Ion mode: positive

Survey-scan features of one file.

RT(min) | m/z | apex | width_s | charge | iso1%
1.42 | 407.980 | 3.3e1 | 5 | - | -
1.42 | 246.977 | 2.7e1 | 5 | - | -
1.42 | 191.016 | 2.0e1 | 7 | - | -
1.42 | 273.939 | 1.6e1 | 5 | - | -
1.44 | 104.060 | 5.8e1 | 6 | - | -
1.44 | 269.959 | 3.9e1 | 3 | - | -
1.44 | 145.009 | 2.0e1 | 3 | - | -
1.45 | 433.952 | 2.0e1 | 4 | - | -
1.46 | 143.035 | 2.9e1 | 5 | - | -
1.47 | 148.064 | 4.6e1 | 11 | - | -
1.47 | 230.989 | 4.3e1 | 3 | - | -
1.48 | 170.019 | 1.9e1 | 4 | - | -
1.49 | 449.948 | 6.1e1 | 4 | - | -
1.49 | 123.011 | 1.6e1 | 3 | - | -
1.50 | 130.055 | 8.1e1 | 5 | - | -
1.50 | 113.030 | 6.3e1 | 4 | - | -
1.50 | 143.038 | 5.6e1 | 4 | - | -
1.50 | 125.027 | 5.2e1 | 4 | - | -
1.50 | 222.060 | 5.1e1 | 3 | - | -
1.50 | 141.021 | 4.7e1 | 3 | - | -
1.50 | 450.950 | 4.6e1 | 5 | - | -
1.50 | 405.958 | 4.2e1 | 3 | - | -
1.50 | 544.041 | 2.7e1 | 2 | - | -
1.51 | 589.032 | 6.1e1 | 6 | - | -
1.51 | 187.106 | 3.0e1 | 5 | - | -
1.51 | 409.000 | 8.9e1 | 5 | - | -
1.51 | 157.015 | 6.8e1 | 4 | - | -
1.51 | 588.017 | 4.0e1 | 4 | - | -
1.51 | 215.009 | 3.9e1 | 5 | - | -
1.52 | 230.986 | 8.9e1 | 4 | - | -
1.52 | 111.012 | 8.5e1 | 6 | - | -
1.52 | 147.032 | 4.7e1 | 5 | - | -
1.52 | 175.114 | 1.9e1 | 5 | - | -
1.53 | 406.123 | 5.5e1 | 3 | 1 | 23
1.53 | 248.028 | 2.8e1 | 4 | - | -
1.53 | 407.995 | 2.2e1 | 3 | - | -
1.54 | 406.131 | 4.8e1 | 6 | - | -
1.54 | 568.101 | 2.6e1 | 4 | - | -
1.54 | 293.565 | 2.1e1 | 5 | - | -
1.55 | 263.956 | 2.6e1 | 5 | - | -
1.57 | 175.110 | 2.2e1 | 7 | - | -
1.57 | 120.080 | 1.7e1 | 4 | - | -
1.59 | 166.067 | 2.4e1 | 4 | - | -
1.60 | 143.035 | 2.2e1 | 11 | - | -
1.61 | 158.961 | 3.3e1 | 6 | - | -
1.61 | 211.960 | 2.5e1 | 6 | - | -
1.63 | 275.982 | 2.8e1 | 4 | - | -
1.66 | 228.964 | 4.8e1 | 6 | - | -
1.66 | 141.964 | 4.0e1 | 7 | - | -
1.66 | 322.072 | 3.1e1 | 4 | - | -
1.67 | 381.058 | 6.5e1 | 5 | - | -
1.67 | 170.082 | 2.1e1 | 9 | - | -
1.70 | 148.061 | 2.7e1 | 9 | - | -
1.71 | 158.961 | 3.8e1 | 4 | - | -
1.71 | 143.958 | 1.7e1 | 6 | - | -
1.71 | 136.078 | 1.6e1 | 3 | - | -
1.72 | 141.959 | 5.1e1 | 3 | - | -
1.72 | 127.042 | 2.5e1 | 13 | - | -
1.73 | 322.075 | 4.7e1 | 3 | - | -
1.75 | 330.045 | 3.7e1 | 4 | - | -
1.75 | 128.958 | 2.4e1 | 9 | - | -
1.76 | 322.569 | 1.8e1 | 7 | - | -
1.77 | 141.963 | 4.8e1 | 7 | - | -
1.77 | 305.960 | 1.9e1 | 6 | - | -
1.79 | 124.053 | 3.8e1 | 9 | - | -
1.79 | 121.070 | 2.6e1 | 6 | - | -
1.80 | 121.067 | 2.4e1 | 5 | - | -
1.81 | 696.035 | 6.3e1 | 3 | 1 | 63
1.81 | 278.563 | 4.5e1 | 3 | - | -
1.81 | 190.071 | 3.5e1 | 4 | - | -
1.81 | 646.134 | 2.4e1 | 2 | - | -
1.81 | 128.951 | 2.1e1 | 7 | - | -
1.82 | 556.101 | 6.4e1 | 3 | - | -
1.82 | 148.060 | 3.3e1 | 7 | - | -
1.82 | 313.557 | 3.2e1 | 3 | - | -
1.82 | 130.968 | 2.4e1 | 4 | - | -
1.82 | 152.056 | 1.6e1 | 4 | - | -
1.83 | 337.072 | 1.8e1 | 4 | - | -
1.84 | 816.203 | 3.3e1 | 4 | - | -
1.84 | 114.050 | 1.8e1 | 3 | - | -
1.86 | 283.124 | 1.7e1 | 4 | - | -
1.87 | 205.031 | 5.0e1 | 6 | - | -
1.88 | 166.061 | 8.8e1 | 5 | - | -
1.88 | 130.052 | 8.2e1 | 4 | - | -
1.88 | 229.151 | 7.5e1 | 7 | - | -
1.88 | 379.027 | 2.8e1 | 5 | - | -
1.89 | 666.027 | 7.3e1 | 5 | - | -
1.89 | 119.054 | 5.8e1 | 5 | - | -
1.89 | 538.094 | 5.2e1 | 8 | - | -
1.89 | 261.010 | 4.4e1 | 3 | - | -
1.89 | 298.556 | 4.1e1 | 4 | - | -
1.89 | 360.985 | 2.6e1 | 4 | - | -
1.89 | 334.020 | 1.9e1 | 3 | - | -
1.89 | 394.973 | 1.5e1 | 4 | - | -
1.89 | 145.012 | 1.5e1 | 4 | - | -
1.89 | 152.059 | 8.4e1 | 5 | - | -
1.89 | 219.129 | 5.0e1 | 5 | - | -
1.89 | 189.955 | 4.5e1 | 4 | - | -
1.89 | 290.126 | 2.8e1 | 4 | - | -
1.89 | 213.975 | 2.7e1 | 6 | - | -
1.89 | 328.138 | 2.5e1 | 4 | - | -
1.90 | 290.969 | 5.6e1 | 4 | - | -
1.90 | 275.003 | 5.2e1 | 4 | - | -
1.90 | 213.122 | 1.9e1 | 6 | - | -
1.91 | 241.149 | 6.3e1 | 11 | - | -
1.91 | 247.123 | 4.7e1 | 4 | - | -
1.91 | 142.055 | 3.6e1 | 3 | - | -
1.91 | 130.973 | 2.1e1 | 5 | - | -
1.94 | 169.014 | 2.7e1 | 5 | - | -
1.94 | 643.113 | 1.5e1 | 7 | - | -
1.95 | 133.110 | 4.7e1 | 4 | - | -
1.98 | 268.574 | 5.5e1 | 2 | - | -
1.98 | 914.215 | 2.6e1 | 2 | - | -
1.98 | 121.070 | 2.6e1 | 3 | - | -
2.00 | 141.961 | 3.6e1 | 10 | - | -
2.00 | 128.955 | 2.9e1 | 8 | - | -
2.01 | 649.173 | 1.9e1 | 4 | - | -
2.02 | 780.250 | 3.5e1 | 3 | - | -
2.03 | 258.137 | 2.8e1 | 3 | - | -
2.03 | 193.123 | 1.7e1 | 6 | - | -
2.04 | 116.075 | 3.4e1 | 5 | - | -
2.06 | 136.069 | 4.6e1 | 3 | - | -
2.07 | 307.062 | 2.4e1 | 9 | - | -
2.09 | 158.963 | 5.6e1 | 11 | - | -
2.10 | 141.963 | 5.3e1 | 9 | - | -
2.11 | 189.959 | 1.7e1 | 4 | - | -
2.13 | 550.086 | 2.9e1 | 3 | - | -
2.16 | 422.089 | 4.3e1 | 4 | - | -
2.16 | 203.135 | 3.4e1 | 4 | - | -
2.16 | 478.084 | 7.4e1 | 4 | - | -
2.16 | 123.048 | 1.6e1 | 3 | - | -
2.17 | 464.056 | 7.1e1 | 10 | - | -
2.19 | 128.957 | 4.7e1 | 4 | - | -
2.19 | 111.022 | 2.0e1 | 2 | - | -
2.20 | 203.076 | 2.6e1 | 3 | - | -
2.20 | 132.102 | 2.3e1 | 3 | - | -
2.20 | 158.003 | 2.0e1 | 6 | - | -
2.22 | 299.071 | 2.1e1 | 4 | - | -
2.27 | 203.136 | 8.0e1 | 3 | - | -
2.27 | 296.112 | 3.1e1 | 3 | - | -
2.27 | 275.099 | 3.0e1 | 3 | - | -
2.27 | 335.114 | 6.1e1 | 4 | - | -
2.27 | 209.041 | 3.1e1 | 4 | - | -
2.27 | 121.030 | 1.6e1 | 3 | - | -
2.28 | 239.094 | 3.5e1 | 5 | - | -
2.28 | 253.117 | 2.1e1 | 5 | - | -
2.28 | 140.049 | 1.7e1 | 3 | - | -
2.29 | 130.055 | 1.7e1 | 16 | - | -
2.32 | 189.120 | 6.7e1 | 3 | - | -
2.33 | 130.971 | 5.3e1 | 31 | - | -
2.33 | 128.955 | 4.4e1 | 15 | - | -
2.34 | 283.120 | 5.0e1 | 4 | - | -
2.37 | 215.136 | 4.5e1 | 5 | - | -
2.37 | 314.171 | 3.7e1 | 3 | - | -
2.37 | 203.049 | 2.9e1 | 7 | - | -
2.38 | 376.144 | 1.6e1 | 5 | - | -
2.40 | 318.160 | 4.5e1 | 3 | - | -
2.40 | 141.959 | 4.3e1 | 5 | - | -
2.41 | 535.094 | 3.3e1 | 4 | - | -
2.41 | 114.974 | 1.7e1 | 13 | - | -
2.42 | 305.104 | 4.6e1 | 4 | - | -
2.43 | 158.964 | 6.9e1 | 5 | - | -
2.44 | 215.132 | 3.4e1 | 5 | - | -
2.45 | 158.008 | 2.6e1 | 3 | - | -
2.49 | 288.185 | 3.6e1 | 3 | - | -
2.49 | 338.084 | 2.5e1 | 4 | - | -
2.50 | 116.075 | 2.9e1 | 4 | - | -
2.51 | 247.954 | 5.2e1 | 4 | - | -
2.51 | 171.025 | 3.9e1 | 2 | - | -
2.51 | 243.979 | 2.5e1 | 4 | - | -
2.51 | 219.006 | 1.6e1 | 4 | - | -
2.55 | 149.058 | 5.0e1 | 4 | - | -
2.55 | 103.060 | 4.7e1 | 2 | - | -
2.55 | 107.054 | 2.8e1 | 3 | - | -
2.59 | 179.069 | 6.9e1 | 4 | - | -
2.59 | 464.070 | 1.5e1 | 4 | - | -
2.60 | 434.135 | 7.0e1 | 5 | - | -
2.60 | 338.089 | 3.7e1 | 5 | - | -
2.60 | 206.046 | 2.7e1 | 4 | - | -
2.61 | 745.310 | 3.0e1 | 4 | - | -
2.62 | 332.171 | 3.5e1 | 2 | - | -
2.62 | 290.160 | 1.5e1 | 3 | - | -
2.63 | 317.166 | 3.4e1 | 4 | - | -
2.65 | 155.035 | 4.2e1 | 4 | - | -
2.66 | 157.137 | 2.4e1 | 3 | - | -
2.66 | 185.127 | 1.5e1 | 2 | - | -
2.67 | 171.065 | 3.0e1 | 3 | - | -
2.67 | 433.167 | 2.6e1 | 2 | - | -
2.70 | 233.143 | 3.7e1 | 2 | - | -
2.70 | 441.126 | 3.2e1 | 3 | - | -
2.70 | 114.975 | 1.7e1 | 4 | - | -
2.71 | 308.084 | 6.7e1 | 5 | - | -
2.71 | 130.970 | 6.0e1 | 21 | - | -
2.71 | 422.139 | 3.7e1 | 4 | - | -
2.71 | 111.024 | 2.1e1 | 9 | - | -
2.73 | 173.127 | 4.7e1 | 4 | - | -
2.73 | 128.954 | 4.3e1 | 9 | - | -
2.73 | 186.960 | 2.5e1 | 6 | - | -
2.74 | 201.121 | 3.6e1 | 3 | - | -
2.75 | 279.120 | 5.7e1 | 3 | - | -
2.75 | 281.140 | 4.5e1 | 2 | - | -
2.75 | 141.963 | 4.2e1 | 21 | - | -
2.75 | 158.004 | 3.0e1 | 11 | - | -
2.76 | 360.192 | 2.9e1 | 4 | - | -
2.76 | 111.022 | 1.6e1 | 2 | - | -
2.77 | 308.082 | 5.7e1 | 3 | - | -
2.77 | 259.035 | 4.4e1 | 3 | - | -
2.77 | 159.028 | 3.0e1 | 3 | - | -
2.77 | 405.136 | 2.3e1 | 3 | - | -
2.78 | 404.124 | 7.9e1 | 8 | - | -
2.79 | 516.200 | 2.5e1 | 5 | - | -
2.81 | 449.188 | 2.0e1 | 5 | - | -
2.86 | 132.104 | 4.8e1 | 4 | - | -
2.86 | 599.138 | 1.8e1 | 5 | - | -
2.87 | 157.131 | 1.5e1 | 6 | - | -
2.88 | 143.121 | 3.3e1 | 2 | - | -
2.91 | 363.147 | 7.2e1 | 3 | - | -
2.91 | 360.199 | 4.6e1 | 6 | - | -
2.91 | 186.956 | 2.7e1 | 20 | - | -
2.92 | 130.016 | 1.5e1 | 6 | - | -
2.93 | 135.105 | 4.9e1 | 3 | - | -
2.93 | 229.148 | 4.3e1 | 8 | - | -
2.93 | 335.095 | 7.5e1 | 3 | - | -
2.94 | 141.961 | 4.2e1 | 22 | - | -
2.97 | 113.971 | 5.0e1 | 5 | - | -
2.97 | 158.002 | 3.2e1 | 7 | - | -
2.98 | 359.214 | 2.8e1 | 4 | - | -
3.03 | 136.069 | 2.1e1 | 4 | - | -
3.04 | 502.103 | 6.4e1 | 3 | 1 | 28
3.05 | 302.196 | 6.1e1 | 2 | - | -
3.07 | 197.994 | 1.9e1 | 3 | - | -
3.09 | 253.116 | 8.3e1 | 5 | - | -
3.10 | 295.159 | 1.9e1 | 3 | - | -
3.11 | 406.050 | 2.0e1 | 2 | - | -
3.13 | 158.004 | 3.2e1 | 4 | - | -
3.14 | 265.144 | 2.9e1 | 4 | - | -
3.14 | 116.071 | 1.5e1 | 3 | - | -
3.15 | 597.112 | 3.5e1 | 3 | - | -
3.16 | 128.955 | 4.7e1 | 26 | - | -
3.16 | 111.022 | 2.0e1 | 7 | - | -
3.17 | 102.017 | 1.5e1 | 12 | - | -
3.19 | 192.067 | 2.9e1 | 4 | - | -
3.19 | 186.953 | 2.6e1 | 3 | - | -
3.20 | 130.071 | 1.9e1 | 4 | - | -
3.20 | 146.064 | 4.6e1 | 4 | - | -
3.21 | 483.017 | 4.3e1 | 5 | - | -
3.22 | 406.116 | 5.9e1 | 3 | - | -
3.23 | 308.156 | 4.4e1 | 3 | - | -
3.23 | 295.152 | 3.8e1 | 3 | - | -
3.23 | 158.082 | 1.6e1 | 3 | - | -
3.24 | 267.126 | 5.6e1 | 3 | - | -
3.24 | 177.054 | 3.6e1 | 4 | - | -
3.25 | 787.126 | 3.1e1 | 2 | - | -
3.25 | 158.001 | 2.9e1 | 7 | - | -
3.26 | 111.026 | 2.7e1 | 4 | - | -
3.29 | 113.968 | 5.9e1 | 93 | - | -
3.30 | 338.068 | 4.9e1 | 3 | - | -
3.31 | 374.207 | 5.5e1 | 3 | - | -
3.31 | 102.020 | 1.5e1 | 9 | - | -
3.31 | 513.036 | 2.4e1 | 3 | - | -
3.31 | 169.049 | 1.8e1 | 4 | - | -
3.32 | 436.122 | 2.0e1 | 3 | - | -
3.32 | 195.066 | 1.5e1 | 3 | - | -
3.33 | 158.962 | 8.4e1 | 16 | - | -
3.33 | 757.167 | 6.8e1 | 4 | - | -
3.33 | 265.145 | 6.4e1 | 4 | - | -
3.33 | 419.106 | 3.2e1 | 3 | - | -
3.35 | 227.164 | 2.0e1 | 7 | - | -
3.36 | 158.005 | 3.3e1 | 9 | - | -
3.37 | 581.109 | 7.5e1 | 5 | - | -
3.37 | 731.117 | 1.9e1 | 3 | - | -
3.37 | 145.088 | 2.6e1 | 4 | - | -
3.38 | 114.094 | 2.0e1 | 5 | - | -
3.39 | 524.710 | 4.5e1 | 2 | - | -
3.39 | 743.137 | 3.5e1 | 5 | 1 | 63
3.40 | 599.119 | 8.9e1 | 5 | - | -
3.40 | 130.969 | 5.0e1 | 54 | - | -
3.40 | 571.208 | 1.6e1 | 4 | - | -
3.41 | 141.962 | 3.4e1 | 7 | - | -
3.41 | 341.125 | 2.6e1 | 4 | - | -
3.41 | 563.115 | 1.7e1 | 3 | - | -
3.42 | 147.044 | 3.7e1 | 4 | - | -
3.42 | 112.962 | 1.5e1 | 3 | - | -
3.43 | 727.117 | 2.6e1 | 6 | - | -
3.47 | 307.163 | 5.5e1 | 3 | - | -
3.48 | 158.961 | 8.8e1 | 9 | - | -
3.49 | 111.026 | 2.0e1 | 7 | - | -
3.50 | 374.213 | 4.2e1 | 3 | - | -
3.50 | 141.965 | 3.7e1 | 6 | - | -
3.50 | 186.958 | 2.7e1 | 20 | - | -
3.51 | 436.146 | 2.9e1 | 4 | - | -
3.51 | 102.019 | 1.8e1 | 3 | - | -
3.52 | 141.960 | 3.1e1 | 4 | - | -
3.53 | 489.227 | 1.8e1 | 3 | - | -
3.53 | 457.086 | 8.2e1 | 6 | - | -
3.54 | 236.091 | 6.3e1 | 2 | - | -
3.54 | 158.007 | 3.2e1 | 8 | - | -
3.54 | 529.981 | 1.6e1 | 4 | - | -
3.55 | 117.096 | 6.5e1 | 2 | - | -
3.55 | 743.153 | 6.4e1 | 2 | - | -
3.55 | 363.088 | 6.1e1 | 2 | - | -
3.56 | 127.078 | 3.9e1 | 3 | - | -
3.59 | 158.965 | 7.6e1 | 3 | - | -
3.59 | 293.106 | 6.9e1 | 2 | - | -
3.59 | 295.119 | 5.9e1 | 3 | - | -
3.60 | 603.087 | 7.0e1 | 4 | - | -
3.60 | 693.027 | 6.1e1 | 4 | - | -
3.60 | 635.024 | 5.3e1 | 3 | - | -
3.60 | 724.002 | 2.1e1 | 3 | - | -
3.61 | 1214.102 | 7.7e1 | 3 | 1 | 112
3.61 | 634.017 | 5.4e1 | 3 | - | -
3.61 | 681.020 | 4.1e1 | 3 | - | -
3.64 | 102.020 | 1.9e1 | 4 | - | -
3.64 | 130.162 | 1.8e1 | 3 | - | -
3.64 | 481.091 | 1.7e1 | 3 | - | -
3.64 | 436.150 | 5.9e1 | 9 | - | -
3.64 | 757.132 | 3.3e1 | 9 | - | -
3.65 | 446.229 | 1.6e1 | 3 | - | -
3.66 | 727.136 | 7.6e1 | 4 | - | -
3.67 | 444.188 | 3.8e1 | 3 | - | -
3.67 | 450.083 | 3.4e1 | 4 | - | -
3.67 | 728.152 | 3.3e1 | 7 | - | -
3.69 | 452.144 | 7.5e1 | 3 | - | -
3.70 | 147.049 | 2.7e1 | 5 | - | -
3.71 | 243.042 | 8.2e1 | 4 | - | -
3.71 | 263.136 | 3.2e1 | 5 | - | -
3.72 | 401.140 | 7.8e1 | 5 | 1 | 34
3.74 | 111.024 | 2.9e1 | 11 | - | -
3.75 | 128.956 | 3.7e1 | 10 | - | -
3.75 | 158.962 | 8.4e1 | 13 | - | -
3.75 | 158.006 | 3.2e1 | 8 | - | -
3.76 | 667.794 | 1.9e1 | 4 | - | -
3.77 | 743.151 | 6.5e1 | 4 | - | -
3.77 | 453.154 | 2.6e1 | 2 | - | -
3.79 | 603.085 | 7.6e1 | 7 | - | -
3.79 | 681.027 | 6.0e1 | 5 | - | -
3.79 | 634.018 | 5.9e1 | 3 | - | -
3.79 | 585.296 | 4.5e1 | 6 | - | -
3.80 | 581.669 | 4.9e1 | 4 | - | -
3.80 | 1794.185 | 4.8e1 | 4 | 1 | 139
3.80 | 461.077 | 3.1e1 | 4 | - | -
3.80 | 1765.235 | 2.2e1 | 5 | - | -
3.81 | 1797.197 | 3.1e1 | 5 | - | -
3.81 | 318.185 | 2.6e1 | 3 | 3 | 31
3.81 | 609.561 | 1.7e1 | 4 | 2 | 99
3.81 | 1220.105 | 1.5e1 | 4 | - | -
3.81 | 597.101 | 7.1e1 | 6 | - | -
3.82 | 680.013 | 5.7e1 | 6 | - | -
3.83 | 757.121 | 3.9e1 | 3 | - | -
3.84 | 406.140 | 4.5e1 | 6 | - | -
3.84 | 605.083 | 1.8e1 | 7 | - | -
3.84 | 925.054 | 1.7e1 | 3 | - | -
3.84 | 676.022 | 1.6e1 | 5 | - | -
3.85 | 607.554 | 5.5e1 | 3 | - | -
3.85 | 338.531 | 4.1e1 | 6 | - | -
3.85 | 619.063 | 3.6e1 | 7 | - | -
3.85 | 634.523 | 1.5e1 | 4 | - | -
3.86 | 263.131 | 1.7e1 | 8 | - | -
3.86 | 441.087 | 1.6e1 | 3 | - | -
3.86 | 1216.113 | 5.0e1 | 4 | - | -
3.87 | 1147.209 | 5.8e1 | 2 | - | -
3.87 | 1199.115 | 5.8e1 | 3 | 1 | 51
3.87 | 600.066 | 5.0e1 | 2 | - | -
3.87 | 302.203 | 3.1e1 | 3 | - | -
3.87 | 599.569 | 3.0e1 | 4 | - | -
3.88 | 233.081 | 6.8e1 | 4 | - | -
3.88 | 1709.289 | 6.0e1 | 2 | - | -
3.88 | 986.201 | 1.7e1 | 3 | - | -
3.89 | 548.105 | 5.6e1 | 3 | - | -
3.90 | 215.069 | 2.8e1 | 4 | - | -
3.91 | 1229.121 | 2.9e1 | 2 | - | -
3.92 | 1245.154 | 5.1e1 | 4 | - | -
3.92 | 524.127 | 4.8e1 | 3 | - | -
3.92 | 209.151 | 8.8e1 | 2 | - | -
3.92 | 611.845 | 8.7e1 | 3 | - | -
3.92 | 627.107 | 6.0e1 | 4 | - | -
3.93 | 633.094 | 7.6e1 | 4 | - | -
3.93 | 627.116 | 6.1e1 | 6 | - | -
3.93 | 447.070 | 5.4e1 | 4 | - | -
3.93 | 649.069 | 4.6e1 | 3 | - | -
3.93 | 1885.217 | 4.5e1 | 3 | - | -
3.94 | 625.102 | 3.2e1 | 5 | - | -
3.94 | 663.032 | 2.8e1 | 5 | - | -
3.96 | 177.053 | 2.7e1 | 4 | - | -
3.96 | 179.069 | 2.4e1 | 3 | - | -
3.97 | 640.230 | 5.7e1 | 3 | - | -
3.97 | 641.222 | 2.5e1 | 4 | - | -
3.97 | 102.021 | 1.5e1 | 4 | - | -
3.98 | 128.952 | 3.3e1 | 17 | - | -
3.99 | 111.023 | 2.2e1 | 8 | - | -
3.99 | 593.129 | 1.6e1 | 5 | - | -
3.99 | 130.012 | 1.6e1 | 10 | - | -
4.00 | 141.963 | 3.1e1 | 6 | - | -
4.00 | 341.116 | 1.6e1 | 3 | - | -
4.01 | 632.593 | 4.1e1 | 5 | - | -
4.01 | 583.108 | 2.6e1 | 4 | - | -
4.01 | 632.922 | 2.2e1 | 3 | - | -
4.02 | 158.005 | 2.5e1 | 7 | - | -
4.02 | 353.171 | 2.5e1 | 3 | - | -
4.03 | 158.002 | 3.2e1 | 7 | - | -
